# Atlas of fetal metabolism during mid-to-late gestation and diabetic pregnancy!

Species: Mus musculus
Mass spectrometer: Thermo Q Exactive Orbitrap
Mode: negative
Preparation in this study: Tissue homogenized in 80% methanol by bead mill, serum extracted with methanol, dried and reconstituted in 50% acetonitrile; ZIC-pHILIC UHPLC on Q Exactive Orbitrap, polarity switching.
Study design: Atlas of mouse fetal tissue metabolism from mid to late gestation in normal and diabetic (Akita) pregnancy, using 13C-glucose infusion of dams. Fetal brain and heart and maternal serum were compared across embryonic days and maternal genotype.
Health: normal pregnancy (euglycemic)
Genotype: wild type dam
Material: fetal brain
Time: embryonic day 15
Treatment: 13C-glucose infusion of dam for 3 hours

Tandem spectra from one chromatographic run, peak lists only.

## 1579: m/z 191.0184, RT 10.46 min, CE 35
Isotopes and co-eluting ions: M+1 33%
x = [57.033, 85.028, 86.031, 87.007, 88.011, 111.007, 112.011, 129.018, 191.018]
ab = [4, 32, 5, 60, 6, 100, 21, 7, 7]

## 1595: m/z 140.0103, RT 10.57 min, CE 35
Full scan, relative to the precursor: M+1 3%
x = [74.992, 78.958, 140.010]
ab = [14, 100, 7]

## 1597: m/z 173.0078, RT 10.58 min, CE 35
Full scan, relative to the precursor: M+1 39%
x = [85.028, 86.031, 111.007, 129.018, 154.946, 154.959]
ab = [100, 11, 20, 14, 22, 6]

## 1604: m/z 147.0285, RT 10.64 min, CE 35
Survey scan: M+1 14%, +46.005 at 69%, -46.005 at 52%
x = [57.977, 59.013, 85.028, 87.007, 103.058, 147.028]
ab = [16, 26, 61, 100, 29, 91]

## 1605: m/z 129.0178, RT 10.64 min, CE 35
x = [58.992, 68.994, 85.028, 86.031, 129.017]
ab = [49, 46, 100, 21, 8]

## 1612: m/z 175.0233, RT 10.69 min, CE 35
x = [78.958, 85.028, 86.031, 87.007, 87.035, 112.011, 113.014, 115.002, 130.021, 131.025, 156.925]
ab = [40, 5, 100, 5, 52, 13, 21, 14, 10, 11, 5]

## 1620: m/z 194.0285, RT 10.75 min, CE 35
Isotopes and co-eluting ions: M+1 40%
x = [59.040, 86.031, 87.007, 87.035, 88.011, 88.038, 89.014, 90.018, 96.968, 112.011, 113.014, 114.017, 115.021, 131.024, 132.028, 194.028]
ab = [5, 9, 6, 40, 43, 11, 34, 7, 7, 4, 87, 100, 7, 6, 8, 11]

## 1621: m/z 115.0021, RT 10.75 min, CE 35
x = [59.012, 68.994, 71.012, 71.049, 94.095, 115.002]
ab = [4, 6, 100, 9, 4, 7]

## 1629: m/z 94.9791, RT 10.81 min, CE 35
x = [76.969, 94.979]
ab = [100, 60]

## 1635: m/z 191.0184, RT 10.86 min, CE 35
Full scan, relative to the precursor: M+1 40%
x = [85.028, 86.031, 87.007, 88.011, 111.007, 112.011, 129.018, 191.018]
ab = [32, 6, 48, 7, 100, 21, 6, 7]

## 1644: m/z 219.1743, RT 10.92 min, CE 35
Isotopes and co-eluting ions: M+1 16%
x = [78.958, 219.174]
ab = [1, 100]

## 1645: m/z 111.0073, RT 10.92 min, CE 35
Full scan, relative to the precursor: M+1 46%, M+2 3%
x = [61.994, 67.017, 83.012, 97.075, 111.007]
ab = [4, 32, 6, 5, 100]
